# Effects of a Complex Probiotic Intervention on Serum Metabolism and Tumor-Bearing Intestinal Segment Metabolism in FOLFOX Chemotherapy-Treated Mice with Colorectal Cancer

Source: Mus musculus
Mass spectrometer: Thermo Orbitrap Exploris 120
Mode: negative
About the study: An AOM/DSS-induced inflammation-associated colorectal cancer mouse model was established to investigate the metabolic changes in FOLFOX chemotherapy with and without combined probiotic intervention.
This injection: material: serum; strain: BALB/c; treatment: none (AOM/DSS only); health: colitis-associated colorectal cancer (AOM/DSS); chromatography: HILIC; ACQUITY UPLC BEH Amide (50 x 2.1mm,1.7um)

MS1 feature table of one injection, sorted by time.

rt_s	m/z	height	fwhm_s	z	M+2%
106	684.303	1.6e5	3	-	-
107	709.503	1.5e6	7	1	41
107	393.263	5.9e5	5	-	-
107	185.021	4.0e5	16	-	-
107	1145.625	3.4e5	4	-	-
107	654.228	3.3e5	5	-	-
107	187.097	3.1e5	4	-	-
107	334.160	2.8e5	5	-	-
107	614.452	2.8e5	3	-	-
107	708.347	2.8e5	4	-	-
107	211.108	2.7e5	13	-	-
107	143.034	2.2e5	5	-	-
107	803.589	2.1e5	8	-	-
107	701.559	2.0e5	3	-	-
107	429.240	1.7e5	4	-	-
107	244.082	1.7e5	13	-	-
107	733.547	1.8e6	5	1	-
107	616.468	1.7e6	3	1	-
107	1101.654	1.2e6	4	1	54
107	528.307	1.1e6	6	1	-
107	457.234	9.7e5	3	-	-
107	616.292	7.3e5	5	-	-
107	636.258	7.3e5	6	1	59
107	193.050	6.8e5	5	-	-
107	492.344	6.7e5	5	1	-
107	652.232	4.9e5	6	-	-
107	1121.627	4.6e5	5	1	89
107	634.262	4.5e5	5	-	-
107	614.275	4.4e5	3	-	-
107	632.263	4.1e5	4	-	-
107	119.016	3.6e5	9	-	-
107	1126.659	3.1e5	3	1	100
107	660.303	2.9e5	5	-	-
107	481.234	2.7e5	3	-	-
107	517.254	2.3e5	12	-	-
107	685.349	2.1e5	4	-	-
107	177.164	2.0e5	4	-	-
107	76.970	2.0e5	3	-	-
107	154.036	2.0e5	13	-	-
107	975.571	1.6e5	3	-	-
107	145.014	1.6e5	6	-	-
107	646.369	1.5e5	4	-	-
107	269.211	1.3e5	9	-	-
108	508.338	1.7e6	5	1	-
108	666.469	1.4e6	5	1	10
108	115.040	1.2e6	9	-	-
108	1081.687	1.1e6	5	1	42
108	435.250	1.1e6	3	1	-
108	116.928	7.7e5	15	-	-
108	514.305	6.8e5	5	1	37
108	607.334	6.6e5	5	-	-
108	618.289	5.6e5	3	1	-
108	401.208	3.6e5	3	-	-
108	643.309	3.6e5	5	-	-
108	638.320	3.6e5	5	-	-
108	640.411	3.4e5	5	1	-
108	796.367	2.9e5	4	-	-
108	630.250	2.8e5	3	-	-
108	1108.709	2.6e5	3	-	-
108	624.386	2.5e5	4	-	-
108	277.216	2.2e5	13	-	-
108	676.278	1.6e5	5	-	-
109	1079.669	1.7e6	4	1	-
109	433.234	1.5e6	5	1	-
109	506.324	1.1e6	6	-	-
109	146.965	1.1e6	9	-	-
109	664.378	9.7e5	5	-	-
109	640.335	6.2e5	5	1	27
109	1105.743	4.6e5	5	-	-
109	1125.711	3.9e5	3	1	-
109	587.356	3.8e5	8	-	-
109	680.353	3.5e5	5	1	-
109	459.250	2.6e5	5	-	-
109	678.335	2.5e5	5	-	-
109	656.308	2.3e5	3	-	-
109	740.362	2.3e5	7	-	-
109	659.282	2.2e5	3	-	-
109	1075.637	1.6e6	3	1	-
109	1073.621	1.4e6	3	1	-
109	544.316	1.3e6	5	1	32
109	282.251	9.2e5	48	-	-
109	662.360	5.6e5	5	1	-
109	628.232	5.1e5	4	-	-
109	182.012	4.1e5	3	-	-
109	664.452	3.9e5	5	1	-
109	639.278	3.3e5	3	-	-
109	259.012	3.3e5	4	-	-
109	131.071	3.1e5	3	-	-
109	652.454	3.0e5	5	-	-
109	600.328	3.0e5	4	-	-
109	576.284	2.7e5	3	-	-
109	655.251	2.2e5	3	-	-
109	889.696	2.2e5	5	-	-
109	88.004	2.1e5	13	-	-
109	116.071	1.9e5	9	-	-
109	628.410	1.6e5	5	-	-
110	538.350	1.4e6	5	1	-
110	1101.713	1.1e6	3	1	-
110	638.438	1.0e6	5	1	-
110	612.259	8.9e5	4	1	42
110	273.170	8.8e5	4	-	-
110	636.303	6.1e5	4	1	-
110	201.025	6.0e5	16	-	-
110	614.395	5.3e5	5	-	-
110	652.278	4.7e5	4	-	-
110	608.354	4.5e5	3	1	-
110	571.335	3.1e5	5	-	-
110	630.229	3.1e5	3	-	-
110	235.972	2.8e5	9	-	-
110	616.392	2.5e5	3	-	-
111	1053.656	1.5e6	5	1	38
111	660.347	1.4e6	4	1	-
111	151.006	1.2e6	3	-	-
111	280.235	9.6e5	86	-	-
111	156.990	7.3e5	14	-	-
111	676.321	6.6e5	4	1	-
111	588.258	6.3e5	3	-	-
111	262.059	5.8e5	3	-	-
111	576.329	5.3e5	4	1	-
111	615.278	4.8e5	3	-	-
111	590.254	4.5e5	3	-	-
111	604.233	4.5e5	3	-	-
111	217.061	4.2e5	8	-	-
111	628.278	4.0e5	4	-	-
111	636.420	3.8e5	4	1	-
111	606.231	2.9e5	3	-	-
111	121.029	2.9e5	13	-	-
111	781.390	2.8e5	3	-	-
111	570.336	2.6e5	7	-	-
111	631.251	2.4e5	3	-	-
111	736.333	2.3e5	4	-	-
111	294.178	2.1e5	15	-	-
111	147.029	1.7e5	5	-	-
111	639.322	1.6e5	3	-	-
111	279.241	1.2e5	4	-	-
111	630.274	1.2e5	3	-	-
111	226.082	1.2e6	3	-	-
111	409.234	9.2e5	4	-	-
111	1019.607	9.2e5	3	1	29
111	652.320	8.9e5	4	1	-
111	612.302	8.6e5	3	1	32
111	155.001	6.9e5	11	-	-
111	1043.606	4.8e5	4	1	-
111	659.510	3.9e5	6	1	-
111	286.103	3.5e5	3	-	-
111	712.332	3.0e5	3	-	-
111	161.081	2.9e5	3	-	-
111	757.388	2.8e5	3	-	-
111	125.899	2.4e5	8	-	-
111	588.359	2.3e5	6	-	-
111	552.282	2.0e5	4	-	-
111	142.050	1.9e5	20	-	-
111	233.154	1.6e5	6	-	-
111	86.024	1.6e5	5	-	-
112	1099.631	1.2e6	3	-	-
112	1124.638	7.2e5	3	-	-
112	995.606	6.3e5	3	1	-
112	277.082	4.6e5	3	-	-
112	156.066	4.1e5	3	-	-
112	537.329	3.9e5	3	-	-
112	482.313	3.8e5	4	-	-
112	494.323	3.3e5	5	-	-
112	325.088	3.2e5	9	-	-
112	450.298	2.9e5	3	-	-
112	297.242	2.7e5	13	-	-
112	611.369	2.7e5	7	-	-
112	613.383	2.7e5	4	-	-
112	624.423	2.3e5	3	-	-
112	142.020	2.0e5	11	-	-
112	658.405	1.6e5	3	-	-
112	112.015	1.5e5	6	-	-
112	254.062	1.4e5	4	-	-
113	552.307	1.4e6	4	1	-
113	572.347	1.2e6	3	1	-
113	552.329	1.1e6	4	-	-
113	708.346	9.9e5	3	1	-
113	630.373	9.3e5	4	1	-
113	113.024	5.9e5	17	-	-
113	724.321	4.7e5	3	-	-
113	599.367	4.6e5	3	-	-
113	684.302	4.1e5	3	-	-
113	598.371	4.0e5	4	-	-
113	248.094	3.9e5	3	-	-
113	460.282	3.6e5	3	-	-
113	656.356	3.4e5	3	-	-
113	496.246	3.3e5	14	-	-
113	481.234	2.8e5	3	-	-
113	541.327	2.4e5	7	-	-
113	109.040	2.2e5	10	-	-
113	172.957	2.2e5	5	-	-
113	221.066	2.0e5	5	-	-
113	255.046	1.5e5	7	-	-
113	1145.679	1.7e6	4	1	-
113	1169.678	1.6e6	3	-	-
113	895.567	1.2e6	3	-	-
113	777.572	1.1e6	3	-	-
113	684.346	9.9e5	4	-	-
113	869.551	8.9e5	3	-	-
113	1171.686	6.0e5	3	-	-
113	588.327	4.9e5	3	-	-
113	700.321	4.0e5	3	-	-
113	1023.637	2.9e5	5	-	-
114	1081.686	1.4e6	4	1	-
114	98.024	1.2e6	18	-	-
114	664.378	9.9e5	5	-	-
114	594.375	6.6e5	5	-	-
115	1123.689	1.8e6	3	1	-
115	101.061	1.5e6	3	-	-
115	293.175	1.2e6	22	-	-
115	897.543	1.2e6	3	1	-
115	101.173	8.6e5	3	-	-
115	967.550	1.8e6	3	1	-
115	98.729	1.7e6	3	-	-
115	98.615	1.6e6	2	-	-
115	221.640	1.3e6	3	-	-
115	221.382	9.7e5	2	-	-
115	304.235	3.5e5	9	-	-
116	583.333	1.7e6	5	-	-
116	309.206	5.9e5	5	-	-
116	241.216	4.6e5	8	-	-
116	297.206	3.6e5	9	-	-
117	452.277	1.8e6	3	-	-
117	600.327	6.9e5	4	-	-
117	158.060	6.1e5	19	-	-
117	676.321	4.7e5	4	-	-
117	219.174	3.8e5	37	-	-
117	236.104	3.0e5	22	-	-
118	576.329	1.5e6	5	1	-
118	409.234	1.3e6	5	-	-
118	566.345	1.2e6	5	-	-
118	1043.606	1.0e6	3	-	-
118	1063.688	9.7e5	3	-	-
118	660.348	9.6e5	4	-	-
118	564.329	8.7e5	4	-	-
118	119.298	8.4e5	3	-	-
118	433.235	6.0e5	3	-	-
118	435.249	5.4e5	3	-	-
118	119.409	5.3e5	3	-	-
118	136.891	4.1e5	4	-	-
118	294.178	4.0e5	3	-	-
118	217.061	2.7e5	3	-	-
119	537.329	1.6e6	4	1	-
119	116.631	1.1e6	3	-	-
119	297.096	7.9e5	3	-	-
119	116.742	6.5e5	3	-	-
119	1071.660	6.4e5	3	-	-
119	494.322	6.1e5	5	-	-
119	73.029	5.6e5	20	-	-
119	228.027	3.8e5	5	-	-
119	122.975	3.2e5	3	-	-
119	227.201	2.5e5	21	-	-
119	214.107	2.4e5	3	-	-
119	119.034	1.1e6	4	-	-
119	999.636	7.8e5	3	-	-
119	831.500	7.5e5	3	1	-
119	904.564	6.7e5	3	-	-
119	1048.662	6.4e5	3	-	-
119	138.587	6.3e5	3	-	-
119	1035.658	5.8e5	3	-	-
119	133.050	5.8e5	4	-	-
119	1076.643	4.8e5	3	-	-
119	158.081	3.4e5	3	-	-
119	155.001	3.2e5	5	-	-
119	177.040	3.2e5	3	-	-
119	298.068	2.5e5	9	-	-
120	1052.648	1.6e6	2	1	-
120	652.320	1.6e6	4	1	-
120	92.725	1.1e6	3	-	-
120	117.055	1.1e6	3	-	-
120	103.035	7.0e5	14	-	-
120	503.294	4.7e5	3	-	-
120	87.045	3.0e5	3	-	-
120	297.242	2.8e5	20	-	-
120	106.041	2.0e5	5	-	-
121	528.285	9.6e5	3	1	-
121	494.359	9.4e5	3	1	-
121	807.499	9.3e5	3	1	-
121	809.514	7.6e5	2	-	-
121	498.261	5.2e5	3	-	-
121	395.099	5.1e5	3	-	-
121	151.060	3.8e5	3	-	-
121	588.258	3.2e5	3	-	-
121	902.544	3.2e5	7	-	-
121	123.902	3.1e5	8	-	-
121	186.113	2.3e5	3	-	-
121	121.029	2.1e5	4	-	-
121	235.972	1.9e5	7	-	-
121	417.321	1.5e5	7	-	-
121	461.246	1.4e5	4	-	-
121	570.339	1.3e6	3	-	-
121	466.292	1.3e6	3	1	-
121	582.339	1.3e6	2	-	-
121	810.523	1.1e6	6	-	-
121	947.605	1.1e6	3	-	-
121	171.027	9.8e5	9	-	-
121	247.012	5.8e5	2	-	-
121	92.032	4.1e5	5	-	-
121	543.304	4.0e5	3	-	-
121	615.276	3.6e5	4	-	-
121	564.364	2.7e5	3	-	-
121	590.254	2.6e5	3	-	-
121	187.001	2.4e5	9	-	-
121	669.333	2.1e5	4	-	-
121	606.232	1.8e5	3	-	-
122	929.559	1.1e6	3	-	-
122	516.321	1.0e6	3	-	-
122	561.254	8.1e5	3	-	-
122	543.339	7.9e5	3	-	-
122	617.272	7.6e5	3	-	-
122	249.078	5.9e5	3	-	-
122	267.071	4.4e5	5	-	-
122	577.228	4.4e5	3	-	-
122	329.168	4.3e5	3	-	-
122	275.057	4.0e5	3	-	-
122	605.319	1.5e5	3	-	-
122	279.998	1.3e5	6	-	-
123	466.328	1.6e6	3	1	-
123	537.254	9.2e5	3	-	-
123	474.260	6.7e5	3	-	-
123	510.235	6.4e5	3	-	-
123	564.290	6.1e5	3	-	-
123	270.974	5.9e5	6	-	-
123	553.228	5.2e5	3	-	-
123	632.353	5.1e5	4	1	-
123	526.209	3.7e5	3	-	-
123	905.561	3.7e5	3	-	-
123	464.313	3.4e5	3	-	-
123	786.526	2.4e5	4	-	-
123	927.537	1.6e5	3	-	-
123	252.979	1.5e5	7	-	-
123	189.975	1.1e5	7	-	-
123	610.370	9.7e5	5	1	-
123	291.056	8.8e5	4	1	-
123	450.261	5.5e5	3	-	-
123	288.985	3.7e5	5	-	-
123	146.982	3.5e5	7	-	-
123	788.540	2.7e5	6	-	-
123	925.517	2.5e5	4	-	-
123	226.995	2.3e5	5	-	-
123	656.355	2.2e5	5	-	-
123	277.216	1.8e5	68	-	-
123	172.018	1.2e5	6	-	-
123	419.046	8.1e4	6	-	-
124	195.810	1.0e6	3	-	-
124	71.013	9.2e5	4	-	-
124	190.051	8.4e5	5	-	-
124	179.055	7.8e5	4	-	-
124	199.804	6.3e5	3	-	-
124	901.540	4.8e5	7	-	-
124	114.024	2.7e5	5	-	-
124	189.054	2.1e5	5	-	-
124	925.745	1.7e5	5	-	-
124	645.313	1.7e5	5	-	-
124	313.050	1.5e5	5	-	-
125	197.807	1.0e6	3	-	-
125	115.020	9.9e5	6	-	-
125	438.297	9.2e5	3	-	-
125	672.349	6.4e5	3	1	-
125	119.946	3.7e5	13	-	-
125	297.206	2.8e5	4	-	-
125	397.072	2.6e5	3	-	-
125	448.178	2.3e5	3	-	-
125	642.339	2.1e5	3	-	-
125	162.956	2.0e5	7	-	-
125	269.978	1.6e5	5	-	-
125	791.590	1.5e5	5	-	-
125	72.993	1.4e5	5	-	-
125	162.982	1.3e5	15	-	-
125	377.195	8.0e5	3	-	-
125	295.190	3.9e5	4	-	-
125	148.979	1.3e5	7	-	-
125	246.980	1.1e5	9	-	-
126	648.349	9.9e5	3	1	-
126	330.202	5.2e5	3	-	-
126	305.142	2.7e5	4	-	-
126	417.118	2.4e5	3	-	-
126	496.303	1.1e5	3	-	-
126	323.185	9.9e4	3	-	-
126	116.928	8.6e4	15	-	-
127	618.339	1.1e6	3	1	20
127	295.129	5.3e5	3	-	-
127	621.313	1.9e5	3	-	-
127	497.310	1.6e5	3	-	-
127	121.943	1.3e5	13	-	-
127	222.010	9.0e4	6	-	-
127	877.539	8.0e4	3	-	-
127	220.178	6.0e4	9	-	-
127	172.030	5.1e4	9	-	-
127	540.271	6.6e5	3	-	-
127	285.206	3.7e5	5	1	-
127	467.300	2.7e5	3	1	-
127	142.050	2.5e5	3	-	-
127	273.170	2.2e5	6	-	-
127	641.088	1.5e5	68	-	-
127	129.019	9.0e4	11	-	-
127	199.169	7.7e4	9	-	-
127	603.348	6.7e4	6	-	-
127	223.797	5.6e4	6	-	-
127	215.013	5.3e4	9	-	-
128	598.370	1.7e6	3	1	6
